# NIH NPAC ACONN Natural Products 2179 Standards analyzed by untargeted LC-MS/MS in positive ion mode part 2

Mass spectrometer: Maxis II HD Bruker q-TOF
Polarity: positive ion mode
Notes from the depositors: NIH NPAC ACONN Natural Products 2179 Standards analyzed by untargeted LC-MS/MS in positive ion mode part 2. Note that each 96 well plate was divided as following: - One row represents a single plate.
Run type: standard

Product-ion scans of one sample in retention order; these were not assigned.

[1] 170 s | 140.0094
very strong (over 50%): 124.966 99.004 97.007 80.992 | strong (20 to 50%): 125.970 122.982 118.991 78.995 | medium (5 to 20%): 127.953 127.025 119.013 108.991 107.962 103.988 95.961 94.975 91.946 90.988

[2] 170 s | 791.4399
very strong (over 50%): 791.450 157.098 134.097 | strong (20 to 50%): 233.164 211.143 | medium (5 to 20%): 635.362 516.314 417.251 332.192 261.154 256.168 239.140 188.071 159.089 143.119 139.086 129.097 111.093

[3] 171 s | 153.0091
very strong (over 50%): 97.007 | strong (20 to 50%): 141.015 78.997 | medium (5 to 20%): 141.985 140.979 132.013 126.998 123.007 122.969 118.017 115.017 114.003 110.019 108.989 104.995 104.973 90.980 | weak (up to 5%): 110.960

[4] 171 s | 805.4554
very strong (over 50%): 805.465 134.096 | strong (20 to 50%): 157.097 | medium (5 to 20%): 530.336 502.339 445.282 431.267 369.251 346.215 275.175 270.181 247.181 225.159 188.072 185.127 157.133 139.086 86.096

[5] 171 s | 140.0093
very strong (over 50%): 124.964 99.003 97.008 | strong (20 to 50%): 124.999 118.018 110.010 78.996 | medium (5 to 20%): 140.010 127.992 127.947 117.013 110.986 108.984 108.955 104.995 104.970

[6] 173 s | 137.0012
very strong (over 50%): 95.998 95.009 | strong (20 to 50%): 116.006 104.013 86.992 86.003 | medium (5 to 20%): 125.011 99.012 97.001 87.996 77.987 | weak (up to 5%): 126.010

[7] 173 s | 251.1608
very strong (over 50%): 251.162 182.079 147.041 134.978 | strong (20 to 50%): 203.060 173.076 170.998 154.048 152.991 138.036 135.115 117.038 | medium (5 to 20%): 215.059 173.049 145.022 126.043 123.017 91.057

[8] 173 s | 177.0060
very strong (over 50%): 104.013 95.009 | strong (20 to 50%): 116.006 96.006 86.002 | medium (5 to 20%): 147.005 126.008 125.011 118.000 117.003 108.993 107.003 105.011 97.005 91.053 87.998 86.997 76.998

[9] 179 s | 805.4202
very strong (over 50%): 805.427 134.096 | strong (20 to 50%): 233.164 174.055 157.097 | medium (5 to 20%): 777.435 706.363 545.274 446.206 375.168 358.140 347.173 261.159 259.180 241.098 202.049 146.059 141.065

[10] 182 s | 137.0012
very strong (over 50%): 104.013 95.009 86.992 | strong (20 to 50%): 95.998 86.002 77.988 | medium (5 to 20%): 125.012 118.942 116.005 108.012 102.954 99.005 94.988 91.975 87.997 87.930 86.926 74.935

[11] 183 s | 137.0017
very strong (over 50%): 95.009 86.992 | strong (20 to 50%): 104.014 95.998 86.002 | medium (5 to 20%): 125.007 116.008 87.998 87.928 77.987 | weak (up to 5%): 108.013 79.022

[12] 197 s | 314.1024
very strong (over 50%): 231.020 213.007 187.030 | strong (20 to 50%): 291.024 273.013 194.996 176.990 151.008 134.995 132.997 | medium (5 to 20%): 152.990 134.979 133.104 131.089 129.070 117.073 105.075 98.969

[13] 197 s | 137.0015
very strong (over 50%): 95.998 95.008 86.992 | strong (20 to 50%): 116.004 104.014 86.004 77.987 | medium (5 to 20%): 120.962 107.987 79.021 78.979 76.996 | weak (up to 5%): 86.963 86.916 74.975

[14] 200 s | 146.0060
very strong (over 50%): 134.920 116.912 86.993 | strong (20 to 50%): 136.918 120.942 104.014 96.999 95.997 95.007 90.945 72.938 | medium (5 to 20%): 118.907 116.994 116.006 101.031 90.906 73.980 73.940

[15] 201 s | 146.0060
very strong (over 50%): 136.916 116.005 104.015 90.949 86.002 | strong (20 to 50%): 134.920 120.962 117.998 106.979 95.999 95.001 88.911 79.000 78.975 70.955 | medium (5 to 20%): 122.920 109.968 102.952

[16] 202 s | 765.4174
very strong (over 50%): 405.228 361.201 345.205 | strong (20 to 50%): 203.142 187.147 141.054 | medium (5 to 20%): 406.233 362.208 346.209 327.194 217.159 205.159 199.149 185.132 175.148 173.132 161.132 149.096

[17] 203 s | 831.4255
very strong (over 50%): 427.210 | strong (20 to 50%): 367.188 | medium (5 to 20%): 428.214 368.193

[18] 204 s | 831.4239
very strong (over 50%): 427.210 | strong (20 to 50%): 367.188 | medium (5 to 20%): 428.214 368.197

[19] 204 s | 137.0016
very strong (over 50%): 95.997 95.007 86.991 | strong (20 to 50%): 116.004 104.013 86.003 77.986 | medium (5 to 20%): 125.009 121.034 117.007 107.000 102.950 99.990 98.983 87.995 76.998 71.007 | weak (up to 5%): 95.976

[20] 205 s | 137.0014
very strong (over 50%): 95.999 95.008 86.993 | strong (20 to 50%): 116.003 104.014 86.001 77.987 | medium (5 to 20%): 134.928 107.985 102.950 99.006 98.995 97.004 | weak (up to 5%): 87.930 86.964

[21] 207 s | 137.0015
very strong (over 50%): 104.014 95.998 95.010 86.993 | strong (20 to 50%): 86.003 | medium (5 to 20%): 118.001 116.993 116.006 107.987 97.002 87.998 85.966 78.994 77.989 77.000 69.972 | weak (up to 5%): 115.990 77.021

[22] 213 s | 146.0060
very strong (over 50%): 116.908 104.013 95.998 95.008 | strong (20 to 50%): 136.915 126.977 125.934 124.989 119.915 100.942 97.993 86.992 77.990 77.002 72.931 | medium (5 to 20%): 138.928 109.988 70.950

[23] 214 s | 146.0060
very strong (over 50%): 95.009 86.993 | strong (20 to 50%): 134.919 104.017 95.998 86.002 | medium (5 to 20%): 135.919 118.930 116.909 108.957 102.989 98.001 97.003 95.066 90.885 87.909 72.927 71.928

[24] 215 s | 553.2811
very strong (over 50%): 553.283 79.020 | strong (20 to 50%): 139.043 | medium (5 to 20%): 443.241 434.177 432.051 353.155 272.070 255.140 215.072 186.141 176.070 158.096 157.104 155.010 149.096 119.087 109.102

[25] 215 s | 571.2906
very strong (over 50%): 475.271 311.257 | strong (20 to 50%): 451.147 425.232 415.236 401.241 383.215 237.223 227.159 199.059 185.043 157.120 155.009 147.115 139.040 95.086 81.069 79.019

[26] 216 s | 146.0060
very strong (over 50%): 104.012 95.999 95.009 86.993 | strong (20 to 50%): 116.908 108.958 90.947 86.004 77.987 72.937 70.958 | medium (5 to 20%): 133.917 116.009 107.002 99.972 96.999 87.997 71.923

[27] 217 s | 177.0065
very strong (over 50%): 104.014 95.009 | strong (20 to 50%): 105.012 96.004 86.003 | medium (5 to 20%): 147.006 146.009 126.010 125.010 118.001 117.005 116.005 108.996 96.996 87.996 86.995 78.995 76.998

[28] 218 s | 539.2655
very strong (over 50%): 79.020 | medium (5 to 20%): 445.245 443.249 411.217 394.206 383.212 341.219 303.142 233.105 215.103 209.154 208.260 145.100 145.076 130.066 121.072 103.941 80.023

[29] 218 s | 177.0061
very strong (over 50%): 95.009 | strong (20 to 50%): 125.010 104.014 96.005 86.003 | medium (5 to 20%): 147.009 126.008 117.003 116.006 109.989 105.013 97.003 91.053 87.995 86.996 77.994 | weak (up to 5%): 118.002 107.002

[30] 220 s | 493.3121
very strong (over 50%): 493.317 423.270 363.251 251.126 196.110 | strong (20 to 50%): 405.258 345.240 283.150 266.147 265.142 250.153 225.109 213.108 126.064 123.041 | medium (5 to 20%): 475.302 235.130 195.094

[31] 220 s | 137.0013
very strong (over 50%): 95.009 86.993 | strong (20 to 50%): 104.013 95.997 86.003 | medium (5 to 20%): 87.994 77.986 76.997 | weak (up to 5%): 116.004

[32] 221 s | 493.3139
very strong (over 50%): 251.125 | strong (20 to 50%): 493.313 363.253 | medium (5 to 20%): 475.301 423.272 283.147 267.156 265.140 252.130 251.158 251.096 250.155 235.137 233.111 225.111 178.096 149.098 123.039

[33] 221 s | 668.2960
very strong (over 50%): 652.307 650.291 634.297 632.273 | strong (20 to 50%): 614.270 583.238 582.229 564.198 562.203 544.199 472.127 456.143 423.170 395.111 376.104 310.099 157.107 | medium (5 to 20%): 470.155

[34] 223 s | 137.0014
very strong (over 50%): 95.008 86.992 | strong (20 to 50%): 104.014 95.998 | medium (5 to 20%): 118.937 116.006 102.953 87.927 86.001 77.987 | weak (up to 5%): 113.020 87.993

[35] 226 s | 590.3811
very strong (over 50%): 264.175 | strong (20 to 50%): 572.375 532.341 224.143 196.112 | medium (5 to 20%): 573.378 554.373 503.303 488.277 265.179 222.127 208.111 195.104 194.095 182.096 168.081 158.060 154.064

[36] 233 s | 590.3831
very strong (over 50%): 264.175 | strong (20 to 50%): 572.375 195.104 | medium (5 to 20%): 573.378 536.355 265.179 249.151 208.112 196.112 156.080 | weak (up to 5%): 554.364 532.349 236.141 182.095 168.080

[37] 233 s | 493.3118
very strong (over 50%): 251.126 | strong (20 to 50%): 493.313 | medium (5 to 20%): 475.299 433.296 267.155 266.150 252.130 251.161 165.089 | weak (up to 5%): 233.114 196.110 167.068

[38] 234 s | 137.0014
very strong (over 50%): 95.999 95.009 86.992 | strong (20 to 50%): 104.012 86.003 77.986 | medium (5 to 20%): 108.012 97.005 87.998 76.998 | weak (up to 5%): 92.919

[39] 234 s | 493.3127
very strong (over 50%): 251.125 | strong (20 to 50%): 493.317 | medium (5 to 20%): 433.298 283.151 267.150 266.146 265.141 252.129 251.160 249.147 165.090 | weak (up to 5%): 475.304 135.084

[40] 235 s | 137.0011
very strong (over 50%): 104.013 86.993 | strong (20 to 50%): 116.007 95.998 95.008 86.004 | medium (5 to 20%): 99.008 87.996 87.928 77.989 74.012 | weak (up to 5%): 134.950 120.984 110.988 80.012 69.990

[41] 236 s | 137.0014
very strong (over 50%): 104.014 95.998 86.991 | strong (20 to 50%): 95.008 86.003 | medium (5 to 20%): 125.013 116.006 95.975 87.928 79.897 78.063

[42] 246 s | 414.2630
very strong (over 50%): 414.262 120.080 | strong (20 to 50%): 387.281 368.265 300.332 181.052 119.085 107.083 105.070 103.046 81.067 | medium (5 to 20%): 355.199 337.129 308.238 215.988 166.083 163.107 159.084

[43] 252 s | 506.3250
very strong (over 50%): 198.127 | strong (20 to 50%): 155.073 130.065 | medium (5 to 20%): 421.225 199.131 196.111 183.105 170.091 169.088 157.087 156.080 154.065 144.079 | weak (up to 5%): 194.097

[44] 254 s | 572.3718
very strong (over 50%): 264.174 | strong (20 to 50%): 554.361 224.142 195.104 | medium (5 to 20%): 555.362 536.358 514.333 486.304 485.292 472.289 470.273 265.179 249.149 209.121 196.111 180.078 168.083 154.066

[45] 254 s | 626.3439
very strong (over 50%): 626.339 541.284 540.281 | strong (20 to 50%): 558.276 557.273 556.261 540.206 462.240 453.223 410.211 377.177 310.157 274.117 265.108 248.105 218.099 199.120 194.095

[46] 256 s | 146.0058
very strong (over 50%): 104.013 95.006 77.990 | strong (20 to 50%): 119.926 116.909 115.982 97.956 95.994 95.951 90.949 85.999 | medium (5 to 20%): 89.101

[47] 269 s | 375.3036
very strong (over 50%): 375.305 250.170 235.148 | strong (20 to 50%): 252.187 252.171 251.177 249.173 249.151 234.139 223.153 209.129 195.121 182.108 157.100 | medium (5 to 20%): 210.140 193.101 179.087 155.085

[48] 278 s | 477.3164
very strong (over 50%): 477.324 417.301 357.273 267.158 235.129 | strong (20 to 50%): 418.306 251.165 250.155 191.142 | medium (5 to 20%): 462.304 417.262 357.323 357.222 233.143 222.116 207.137 166.058 155.070

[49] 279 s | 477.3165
very strong (over 50%): 477.314 417.300 235.131 | strong (20 to 50%): 357.283 267.161 250.151 | medium (5 to 20%): 364.176 364.022 315.128 313.285 251.160 233.154 215.087 211.202 172.005 108.054 107.953 105.032

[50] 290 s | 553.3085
very strong (over 50%): 419.235 363.171 307.109 251.045 | strong (20 to 50%): 475.300 | medium (5 to 20%): 476.312 364.184 308.116 252.051 147.117 79.020

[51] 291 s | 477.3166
very strong (over 50%): 477.320 417.296 357.278 267.156 235.131 | strong (20 to 50%): 307.115 251.165 250.153 191.138 | medium (5 to 20%): 419.276 364.178 252.047 175.006 169.067 147.078 121.065 108.054 73.026

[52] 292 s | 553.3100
very strong (over 50%): 419.239 363.172 251.046 | strong (20 to 50%): 475.302 307.108 | medium (5 to 20%): 476.308 420.239 364.181 355.069 308.110 252.048 | weak (up to 5%): 299.062 225.043

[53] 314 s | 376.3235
very strong (over 50%): 79.020 | strong (20 to 50%): 298.309 | medium (5 to 20%): 299.316 219.852 214.989 | weak (up to 5%): 267.882

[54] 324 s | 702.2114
very strong (over 50%): 371.103 355.070 299.062 225.043 223.063 | strong (20 to 50%): 429.092 373.092 359.024 300.062 297.082 285.012 226.043 167.055 91.056 73.045 | medium (5 to 20%): 372.102 286.012 281.053

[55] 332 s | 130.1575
very strong (over 50%): 130.159 | medium (5 to 20%): 119.959 118.965 116.971 101.903 78.012

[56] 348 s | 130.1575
very strong (over 50%): 130.159 | strong (20 to 50%): 116.971 | medium (5 to 20%): 126.967 118.962 118.947 78.009

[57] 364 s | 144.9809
very strong (over 50%): 121.966 | strong (20 to 50%): 131.962 | medium (5 to 20%): 121.945 103.953 98.946 80.940 | weak (up to 5%): 144.979 118.965

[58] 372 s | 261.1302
very strong (over 50%): 261.131 | medium (5 to 20%): 238.882 238.001 228.893 210.888 194.007 189.006 180.982 170.998 162.983 161.099 152.986 152.951 148.967 147.079 115.961 105.045 | weak (up to 5%): 172.956

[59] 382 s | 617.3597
very strong (over 50%): 219.174 | strong (20 to 50%): 617.361 521.224 333.069 320.094 203.143 | medium (5 to 20%): 589.834 522.718 522.230 388.159 355.121 354.134 338.118 336.125 317.035 271.077 259.177 147.080

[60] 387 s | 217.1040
very strong (over 50%): 217.104 | medium (5 to 20%): 199.865 156.994 152.950 148.916 116.974 92.908 90.976 80.948 | weak (up to 5%): 121.963

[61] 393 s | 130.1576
very strong (over 50%): 130.158 | strong (20 to 50%): 116.975

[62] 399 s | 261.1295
very strong (over 50%): 261.132 | medium (5 to 20%): 170.995 156.963 | weak (up to 5%): 220.164 219.163 202.857 194.014 182.943 170.960 161.097 155.093 143.087 133.064 121.070 115.963 92.945 79.021 74.940

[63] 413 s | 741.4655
very strong (over 50%): 663.459 607.398 495.268 | strong (20 to 50%): 664.463 608.395 551.334 496.274 439.207 383.141 | medium (5 to 20%): 685.438 665.465 552.336 440.211 384.148 327.081 | weak (up to 5%): 609.401 607.332 307.111

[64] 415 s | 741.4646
very strong (over 50%): 663.461 607.394 495.271 439.207 | strong (20 to 50%): 664.458 608.401 551.336 496.274 383.143 | medium (5 to 20%): 685.445 665.466 552.336 440.210 384.150 327.081 307.114 251.046 147.117

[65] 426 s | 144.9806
very strong (over 50%): 121.966 | strong (20 to 50%): 131.961 | medium (5 to 20%): 132.963 103.956 98.953 80.940 | weak (up to 5%): 121.936

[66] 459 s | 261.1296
very strong (over 50%): 261.133 | medium (5 to 20%): 194.010 156.964 143.090 | weak (up to 5%): 215.885 195.011 189.012 172.963 166.960 146.076 143.941 139.114 135.082 105.071 95.049 93.956 81.012 79.021

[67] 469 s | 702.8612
very strong (over 50%): 226.953 158.964 | strong (20 to 50%): 430.914 362.929 90.976 | medium (5 to 20%): 498.905 294.940

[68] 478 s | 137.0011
very strong (over 50%): 104.014 95.998 95.009 86.992 | strong (20 to 50%): 86.003 77.986 | medium (5 to 20%): 125.011 116.006 108.009 102.954 97.997 87.994 87.928 76.997 | weak (up to 5%): 118.001

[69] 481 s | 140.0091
very strong (over 50%): 99.003 97.007 | strong (20 to 50%): 124.965 110.008 80.993 78.996 | medium (5 to 20%): 126.983 125.003 120.998 115.018 109.010 107.946 101.007 96.002 91.984 90.990 89.990 88.953

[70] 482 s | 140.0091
very strong (over 50%): 99.002 97.007 78.996 | strong (20 to 50%): 110.008 88.991 | medium (5 to 20%): 127.948 125.977 124.965 117.015 115.019 112.002 97.994 92.987 80.982 | weak (up to 5%): 122.971 104.958 101.993 95.998

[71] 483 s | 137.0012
very strong (over 50%): 95.998 95.008 86.992 | strong (20 to 50%): 104.014 77.988 | medium (5 to 20%): 116.005 108.012 97.003 86.003 76.998 | weak (up to 5%): 120.961 102.955 87.999 87.929

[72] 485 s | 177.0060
very strong (over 50%): 95.008 | strong (20 to 50%): 116.006 104.014 96.006 86.003 | medium (5 to 20%): 147.005 125.010 118.000 117.003 108.994 105.012 97.005 87.996 86.999 | weak (up to 5%): 126.009

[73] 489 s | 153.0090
very strong (over 50%): 97.007 | strong (20 to 50%): 141.015 140.979 110.018 104.994 90.946 78.995 | medium (5 to 20%): 139.001 123.008 120.939 118.016 109.010 108.989 108.957 101.013 87.906 79.019 72.936

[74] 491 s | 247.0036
very strong (over 50%): 187.001 186.929 159.007 | strong (20 to 50%): 171.903 168.992 168.916 143.982 143.012 140.997 125.002 | medium (5 to 20%): 204.936 189.912 157.010 153.893 125.975 108.912 90.902
